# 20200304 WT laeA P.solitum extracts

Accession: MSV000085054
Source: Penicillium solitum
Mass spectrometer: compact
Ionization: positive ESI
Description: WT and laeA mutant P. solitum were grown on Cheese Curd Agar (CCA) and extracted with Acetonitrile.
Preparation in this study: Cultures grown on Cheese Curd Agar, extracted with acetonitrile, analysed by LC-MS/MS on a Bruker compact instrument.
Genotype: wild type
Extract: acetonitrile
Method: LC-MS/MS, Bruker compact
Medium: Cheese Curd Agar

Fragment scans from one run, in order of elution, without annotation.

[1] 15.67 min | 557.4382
121.0858 = 2; 133.0911 = 3; 174.1397 = 2; 177.1125 = 2; 451.2109 = 2; 473.3435 = 2; 498.2802 = 2; 555.3225 = 4; 555.4285 = 12; 557.4418 = 100

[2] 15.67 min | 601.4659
99.1196 = 4; 129.9925 = 5; 133.0872 = 10; 211.1225 = 4; 331.2070 = 6; 437.1950 = 6; 537.3642 = 4; 599.4377 = 12; 601.4686 = 100

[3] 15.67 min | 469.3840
116.0532 = 2; 133.0836 = 1; 165.1034 = 1; 172.1154 = 3; 177.1151 = 1; 286.0423 = 1; 332.2504 = 1; 425.1902 = 1; 467.3751 = 11; 469.3859 = 100

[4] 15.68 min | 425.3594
133.0822 = 2; 167.1048 = 3; 189.0127 = 3; 301.1451 = 4; 315.1186 = 4; 318.2392 = 12; 319.2428 = 4; 320.2542 = 8; 423.3394 = 12; 425.3588 = 100

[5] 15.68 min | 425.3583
121.0276 = 2; 268.0777 = 2; 301.1400 = 5; 315.1270 = 3; 318.2396 = 6; 319.2567 = 2; 320.2576 = 6; 423.3506 = 6; 423.3951 = 2; 425.3586 = 100

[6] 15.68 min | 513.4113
116.0576 = 1; 133.0820 = 1; 284.2617 = 1; 324.1507 = 1; 381.8060 = 1; 439.2104 = 1; 510.8477 = 1; 511.3957 = 10; 511.5052 = 1; 513.4108 = 100

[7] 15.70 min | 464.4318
133.0835 = 42; 156.0760 = 39; 166.0489 = 28; 323.1312 = 28; 337.1641 = 58; 337.2766 = 33; 351.2025 = 25; 356.2112 = 25; 462.3134 = 100; 462.3687 = 49

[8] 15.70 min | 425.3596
113.1322 = 1; 133.0874 = 1; 167.1084 = 1; 189.0118 = 2; 315.1158 = 2; 318.2360 = 3; 423.2354 = 1; 423.3506 = 2; 423.3922 = 1; 425.3597 = 100

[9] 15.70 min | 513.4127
133.0841 = 3; 172.1146 = 1; 177.1224 = 1; 183.1099 = 1; 237.9900 = 1; 339.1176 = 1; 426.2375 = 1; 439.2060 = 1; 511.3894 = 13; 513.4127 = 100

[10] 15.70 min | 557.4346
133.0867 = 6; 174.1241 = 11; 214.1694 = 5; 371.2394 = 10; 437.2147 = 4; 523.3796 = 4; 543.4225 = 4; 555.4200 = 20; 555.4694 = 7; 557.4377 = 100

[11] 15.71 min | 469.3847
99.1212 = 1; 116.0524 = 4; 128.1369 = 1; 133.0880 = 1; 172.1157 = 5; 173.1125 = 1; 286.0354 = 1; 467.3688 = 9; 467.4160 = 6; 469.3874 = 100

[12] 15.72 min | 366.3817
284.2953 = 100; 284.3439 = 6; 285.2988 = 15; 324.3220 = 5

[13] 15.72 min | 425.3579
109.0986 = 3; 171.1426 = 2; 189.0175 = 5; 315.1301 = 3; 315.1693 = 3; 318.2612 = 4; 320.2567 = 6; 423.2733 = 2; 423.3314 = 8; 425.3630 = 100

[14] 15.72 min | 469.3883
99.1217 = 1; 116.0606 = 1; 133.0889 = 5; 172.1139 = 7; 173.1237 = 1; 252.2137 = 1; 309.2751 = 1; 467.3700 = 17; 467.4181 = 5; 469.3864 = 100

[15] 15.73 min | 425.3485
123.0412 = 26; 130.1604 = 28; 167.1112 = 19; 189.0100 = 29; 301.1539 = 33; 315.1171 = 39; 318.2406 = 52; 320.2523 = 40; 423.3428 = 100; 423.3694 = 85

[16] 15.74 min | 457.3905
119.0918 = 100; 127.1087 = 49; 179.1096 = 49; 315.1224 = 62; 345.1046 = 54; 455.3331 = 68

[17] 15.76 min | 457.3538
119.0829 = 1; 129.0558 = 1; 173.0174 = 1; 189.0153 = 3; 320.2485 = 2; 385.1988 = 1; 423.4041 = 1; 455.3306 = 2; 455.3709 = 1; 457.3520 = 100

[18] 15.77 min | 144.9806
103.9520 = 16; 103.9716 = 4; 121.9669 = 100; 121.9943 = 11; 122.9710 = 9; 123.9625 = 49; 128.0475 = 11; 131.9610 = 64; 133.9610 = 22; 135.9790 = 12

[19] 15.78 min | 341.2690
102.0960 = 11; 109.0724 = 9; 116.1032 = 11; 135.1168 = 12; 161.0180 = 12; 220.2321 = 12; 239.1581 = 11; 247.1632 = 11; 255.0742 = 10; 341.2694 = 100

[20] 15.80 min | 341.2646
95.0831 = 100; 96.0932 = 49; 97.1025 = 60; 99.0964 = 44; 100.0751 = 53; 137.1168 = 75; 149.1476 = 55; 253.2448 = 54; 254.2253 = 45; 283.2821 = 49

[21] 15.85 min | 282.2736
95.0850 = 100; 97.0649 = 33; 97.1024 = 68; 100.0801 = 22; 107.0892 = 53; 109.1004 = 47; 111.0801 = 24; 115.9603 = 21; 121.1035 = 28; 135.1167 = 36

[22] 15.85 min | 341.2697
95.0825 = 10; 100.0711 = 14; 106.0884 = 10; 109.1032 = 13; 121.0944 = 11; 127.1226 = 11; 177.1285 = 11; 186.2287 = 13; 213.0496 = 14; 341.2726 = 100

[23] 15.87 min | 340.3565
95.0859 = 16; 97.0989 = 23; 109.1014 = 13; 111.0808 = 11; 111.1120 = 7; 114.0975 = 10; 121.0978 = 8; 125.0926 = 8; 184.1468 = 6; 340.3557 = 100

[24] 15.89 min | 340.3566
95.0850 = 16; 97.1066 = 9; 100.0766 = 15; 102.0927 = 11; 111.1164 = 13; 114.0892 = 19; 121.1021 = 16; 135.1140 = 8; 139.1123 = 8; 340.3583 = 100

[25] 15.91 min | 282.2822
95.0860 = 98; 97.0663 = 51; 97.1021 = 100; 100.0755 = 52; 109.1013 = 37; 111.0793 = 37; 111.1162 = 32; 121.1044 = 36; 125.0934 = 35; 139.1118 = 24

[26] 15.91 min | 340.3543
95.0853 = 21; 97.1049 = 23; 102.0910 = 17; 107.0864 = 16; 117.1114 = 13; 125.1143 = 16; 130.1222 = 14; 135.1230 = 12; 256.2530 = 14; 340.3591 = 100

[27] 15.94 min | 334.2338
95.0914 = 12; 109.0989 = 11; 119.0842 = 100; 153.9850 = 11; 224.1211 = 16; 229.1480 = 12; 240.2689 = 27; 241.2631 = 10; 280.0405 = 13; 332.2490 = 10

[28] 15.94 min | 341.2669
95.0830 = 27; 107.1095 = 10; 109.0957 = 12; 128.1074 = 12; 136.1238 = 10; 156.9826 = 11; 228.2417 = 15; 246.0943 = 12; 329.1922 = 11; 341.2643 = 100

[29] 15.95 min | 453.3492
169.0833 = 15; 174.1181 = 15; 315.1126 = 16; 318.2419 = 20; 320.2805 = 18; 322.2398 = 19; 332.2072 = 15; 451.2910 = 100; 451.3329 = 60; 451.3940 = 26

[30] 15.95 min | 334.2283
117.0661 = 11; 119.0866 = 100; 120.0838 = 15; 136.1535 = 11; 184.0485 = 9; 221.8809 = 8; 240.2655 = 40; 253.1919 = 8; 332.2169 = 26; 334.2320 = 25
